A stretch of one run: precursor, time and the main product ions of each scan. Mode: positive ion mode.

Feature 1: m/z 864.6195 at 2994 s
strong (>30%): 679.2925 846.6252
medium (5-30%): 184.0368 241.2962 411.2990 426.1134 484.4664 555.4753 580.3188 582.2715 598.2102 625.6071 651.8179 679.9426 680.6211 725.6659 766.6136 777.5288 801.5726 804.5947 806.5654 825.4202 847.5995
weak (<5%): 242.0381 243.0995 439.7800 444.2804 521.3322 534.3171 540.7296 576.6556 623.8564 677.5070 709.4247 836.7517 848.8867

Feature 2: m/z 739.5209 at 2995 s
strong (>30%): 398.3120 399.2899 473.6705 598.6898 710.8290 712.6240 722.4878
medium (5-30%): 163.1361 170.1536 173.0957 272.2953 293.2200 316.9249 342.2366 371.2976 396.7225 410.3436 429.4204 436.2773 472.1785 474.3551 481.3524 543.5479 560.5153 627.2634 651.8718 652.6414 681.3269 703.8561 720.8231

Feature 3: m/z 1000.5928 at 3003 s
strong (>30%): 291.2739 348.2014 637.4819 901.8866 956.7185
medium (5-30%): 254.0103 375.9736 385.4346 413.1693 456.4474 581.4036 612.5286 700.1500 940.6276 981.6705 982.7288 1000.5989

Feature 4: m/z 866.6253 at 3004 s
strong (>30%): 526.3342 681.6071 807.6675 808.6144 848.2277 849.6902
medium (5-30%): 184.0919 243.0491 268.1855 300.0876 346.1945 467.4798 533.3241 584.0476 627.6169 656.9567 677.6459 682.3730 698.5454 718.3268 725.7013 728.8378 739.2236 744.2770 748.7175 756.3813 761.7794 769.5239 779.6375 782.6879 805.6259 806.8271 821.0104 834.2168 858.0563 861.0311

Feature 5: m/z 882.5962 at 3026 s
strong (>30%): 733.6427
medium (5-30%): 566.3931 568.3459 585.9601 658.2140 692.3268

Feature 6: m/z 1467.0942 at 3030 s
strong (>30%): 732.5833 733.5703 734.5873
medium (5-30%): 735.5487 746.6012 747.5643 748.5917 917.6440
weak (<5%): 749.6274 818.8397 819.7643 915.6979 916.6459 918.7506 1406.9886 1408.1448

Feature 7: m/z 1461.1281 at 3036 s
strong (>30%): 729.6162 732.5728 915.5981
medium (5-30%): 746.5883
weak (<5%): 711.6724 730.6469 731.7102 733.4589 743.5909 835.7236 856.6550 912.6281 913.7035 916.4421 1402.2284

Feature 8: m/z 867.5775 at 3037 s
strong (>30%): 685.5059 686.4514
medium (5-30%): 246.0838 527.2703 612.2465 809.5509 813.7574
weak (<5%): 262.1064 326.2075 532.1942 582.5031 600.2470 604.2345 608.6880 688.8143 701.4504 730.4139 782.5336 786.6494 810.3438 811.1298 815.0602 839.4916 850.6241 851.8108

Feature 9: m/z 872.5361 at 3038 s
strong (>30%): 222.0135
medium (5-30%): 120.9660 124.0368 651.5342 673.5157
weak (<5%): 102.0549 443.2529 487.2211 771.4921

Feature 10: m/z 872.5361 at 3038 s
strong (>30%): 221.9136 673.5803 771.4960
medium (5-30%): 651.5355
weak (<5%): 688.6517 691.6497 772.5625 840.5746

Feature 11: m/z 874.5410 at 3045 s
strong (>30%): 222.0137
medium (5-30%): 120.9662 124.0369 223.0173 224.0179 653.5416 675.5234
weak (<5%): 102.0551 122.9703 125.0399 444.2570 488.2270 652.5373 673.5157 674.5189 773.4976

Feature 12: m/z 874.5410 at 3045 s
strong (>30%): 221.8898 675.5466 773.4910
medium (5-30%): 222.9062 223.9342 653.5370 673.5402 674.5015 689.5200 772.5403 774.2169
weak (<5%): 589.3425 590.3065 651.5451 652.6533 676.5686 771.4863 787.5217 842.6427 856.5880

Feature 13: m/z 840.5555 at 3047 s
strong (>30%): 653.6821 654.6711 655.5809
medium (5-30%): 184.1219 480.3435 555.4948 652.5582 657.5239 668.6149 673.5951 698.4364 699.6184 722.7100 739.5984 740.6370 742.6926 753.5735 781.5901 822.4803
weak (<5%): 208.1710 218.0693 247.2604 311.1020 380.4603 474.3095 491.7726 574.3782 606.3373 612.3570 627.6996 642.5128 656.3589 690.6477 703.7081 771.5265 809.3379

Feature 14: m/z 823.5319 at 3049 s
strong (>30%): 195.0025
medium (5-30%): 196.0060 197.0066 629.5403 651.5225
weak (<5%): 95.0855 176.9920 184.0730 341.3041 342.3070 343.3110 628.5389 649.5130 650.5172 669.5330 823.5303

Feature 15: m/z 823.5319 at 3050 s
strong (>30%): 650.5135 651.4877
medium (5-30%): 183.0516 185.0165 195.0077 486.8155 545.0137 641.5359 655.2969 711.4072 770.7968 787.1445 806.6481 808.0677
weak (<5%): 560.3129

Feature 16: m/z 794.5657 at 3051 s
strong (>30%): 510.5107 611.5410 653.4462 671.5847 696.5153
medium (5-30%): 184.0036 301.1641 358.0304 366.0572 406.2476 455.2215 466.4712 511.2454 693.4915 714.5526 715.4739 735.5577 771.2029

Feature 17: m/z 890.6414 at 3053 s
strong (>30%): 681.3934 707.3794 793.7538 803.7300 831.5223 872.9415
medium (5-30%): 237.9664 264.0259 265.0642 312.1816 371.2108 463.1188 525.5400 596.5361 611.2678 623.8505 651.6774 708.6226 727.3846 733.5792 770.3921 792.6833 810.9265 814.5034 833.5829 846.5326 866.4066 874.2832 888.0537
weak (<5%): 386.8670 641.2108 855.9431 860.9902

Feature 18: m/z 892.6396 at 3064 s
strong (>30%): 479.4125 521.0853 564.1992 707.9860 794.5186 833.4510 834.4447 874.8673
medium (5-30%): 184.0570 281.0381 294.2215 383.0097 385.2834 496.2905 513.3798 537.3342 571.4777 588.5477 603.3127 620.7020 626.2913 704.6344 718.2599 731.5662 736.7268 807.7277 832.7229 859.7562
weak (<5%): 492.3231 511.6613 527.9387 581.7395

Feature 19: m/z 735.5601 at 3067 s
strong (>30%): 184.0947 184.9915 186.0095
medium (5-30%): 496.4112 683.9736
weak (<5%): 166.0898 187.0208 350.1610 406.4487 665.3962

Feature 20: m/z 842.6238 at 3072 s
strong (>30%): 771.4647 783.5560 807.8441 824.7001 834.5691
medium (5-30%): 217.0044 458.1855 475.7093 566.3944 677.4431 687.1906 778.2278

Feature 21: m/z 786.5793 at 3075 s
strong (>30%): 184.0732 185.0768 186.0775
medium (5-30%): 187.0809
weak (<5%): 124.9997 127.0039 188.0819

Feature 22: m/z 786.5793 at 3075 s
strong (>30%): 183.9866 185.0398 186.0755
medium (5-30%): 187.1374
weak (<5%): 187.9904 424.4185 458.2500 487.9453 497.1718 530.5135 545.3051 743.7020

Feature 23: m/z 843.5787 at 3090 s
strong (>30%): 184.0732 246.0889 661.4237
medium (5-30%): 244.9944 305.3419 386.2005 447.0569 542.0182 543.8773 760.3152 781.6146

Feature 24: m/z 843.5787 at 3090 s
strong (>30%): 661.4062
medium (5-30%): 309.9615 422.3093 626.9016 668.8804 676.5409 785.4674 814.2275 822.2223 826.4436
weak (<5%): 294.3280 431.7528 459.9396 637.5067

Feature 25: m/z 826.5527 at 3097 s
strong (>30%): 184.1009 221.9455 685.4255 720.6339 728.5959 755.5789
medium (5-30%): 186.8673 229.0903 315.3651 357.8606 369.1751 414.8748 491.2592 644.7898 664.5840 666.4541 670.7594 700.6215 721.4106 727.5146 756.6178 780.0551

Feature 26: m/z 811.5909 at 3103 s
strong (>30%): 184.0238 185.0379
medium (5-30%): 186.0588 713.5040
weak (<5%): 187.1284 524.5704

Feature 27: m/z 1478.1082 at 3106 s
strong (>30%): 720.6311 758.6337
medium (5-30%): 734.7153 772.6364 844.5298 942.0421 1419.1841
weak (<5%): 498.1047 757.6672 759.6322 899.1100 966.3445 1451.6042 1453.0859

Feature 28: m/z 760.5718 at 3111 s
strong (>30%): 184.0766
medium (5-30%): 184.9979 186.1859 662.6627 742.6119
weak (<5%): 226.2130 393.3660 421.3820 479.3579 503.3767 602.7639

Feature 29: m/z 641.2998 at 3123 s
strong (>30%): 267.2358 624.3669
medium (5-30%): 339.9868 623.7316
weak (<5%): 151.1796 179.0820 184.1496 249.2907 622.8842

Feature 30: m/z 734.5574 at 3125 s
strong (>30%): 183.9934
medium (5-30%): 184.9995 186.0373
weak (<5%): 364.4323 395.1956 618.6603 654.7885

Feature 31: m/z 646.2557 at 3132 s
strong (>30%): 646.2583
medium (5-30%): 188.1906 267.2019 352.2502 407.2729 428.4455 496.4807 623.4579
weak (<5%): 114.0018 132.1365 172.9465 568.7051

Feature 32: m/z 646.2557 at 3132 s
strong (>30%): 611.7712 615.5739 627.6533 628.2714 629.5095
medium (5-30%): 251.1457 279.1773

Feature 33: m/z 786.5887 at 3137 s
strong (>30%): 184.0015 185.0592
medium (5-30%): 186.0356 645.4987 743.5135
weak (<5%): 663.5974

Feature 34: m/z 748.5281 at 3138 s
strong (>30%): 184.0217 388.2630
medium (5-30%): 185.0228 361.2656 607.5225 730.5996
weak (<5%): 186.0928 290.2855 361.8674 624.6046

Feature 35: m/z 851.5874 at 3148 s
strong (>30%): 628.8669 652.5682 656.8134 666.5883 669.5770 709.7422 729.6272 753.7908 809.5264 833.5074
medium (5-30%): 188.7749 246.1962 355.2576 655.7233 690.5885 691.2626 710.4414 711.6787 721.8369 769.5596 778.4657 793.9425 796.8505 834.6859

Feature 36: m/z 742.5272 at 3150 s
strong (>30%): 600.5195 601.5013
medium (5-30%): 183.9767 599.5090 643.5698 723.6637 724.6519
weak (<5%): 264.1553 282.2676 314.3792 315.1771 326.2109 341.4101 461.3424 485.1983 510.6731 559.6346 561.6898 602.1384 606.6520 644.5533 683.6564 698.4757

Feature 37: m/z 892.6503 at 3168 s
strong (>30%): 709.4146
medium (5-30%): 150.8097 184.0729 244.2296 337.8316 395.0557 397.1521 415.1645 436.8532 454.6678 595.9823 599.4951 643.3665 686.7554 754.5684
weak (<5%): 231.9957 463.6672

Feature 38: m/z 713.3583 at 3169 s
strong (>30%): 340.0046
medium (5-30%): 184.0735 303.3047 321.3146 373.1589
weak (<5%): 95.0855 97.1013 109.1009 111.1171 114.9393 121.1001 135.1166 149.1328 180.0823 185.0845 190.2091 198.7793 293.0965 299.2950 319.0585 331.1452 340.3094 403.8804 492.2078 518.2151 522.8456 574.6788

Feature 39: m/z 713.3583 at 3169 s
strong (>30%): 293.0063 373.2292
medium (5-30%): 196.9136 265.2172 331.1821 345.2220 347.3061 373.8799 431.2711 447.2839 473.2452 657.3002 669.6039 695.5118
weak (<5%): 292.1543 293.6962 303.6891

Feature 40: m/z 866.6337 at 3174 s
strong (>30%): 528.4509 681.6642 725.4285 784.7507 828.3824 831.6857 848.7941
medium (5-30%): 259.9825 399.4370 414.1907 478.4251 493.2530 529.4897 592.6675 599.1870 601.5856 627.6921 630.8119 667.4591 674.7190 704.7548 750.7332 769.0312 779.6459 803.6115 806.7716 808.6935 823.7433 855.5232
weak (<5%): 184.1331 610.6020

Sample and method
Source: Mus musculus
Instrument: LTQ Orbitrap Velos
Preparation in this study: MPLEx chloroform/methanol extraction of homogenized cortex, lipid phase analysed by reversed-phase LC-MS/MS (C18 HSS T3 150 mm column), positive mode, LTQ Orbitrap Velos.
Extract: MPLEx chloroform/methanol, lipid phase
Strain: C57BL/6J
Treatment: West Nile virus E218A mutant
Time: 6 days
Material: brain cortex
Method: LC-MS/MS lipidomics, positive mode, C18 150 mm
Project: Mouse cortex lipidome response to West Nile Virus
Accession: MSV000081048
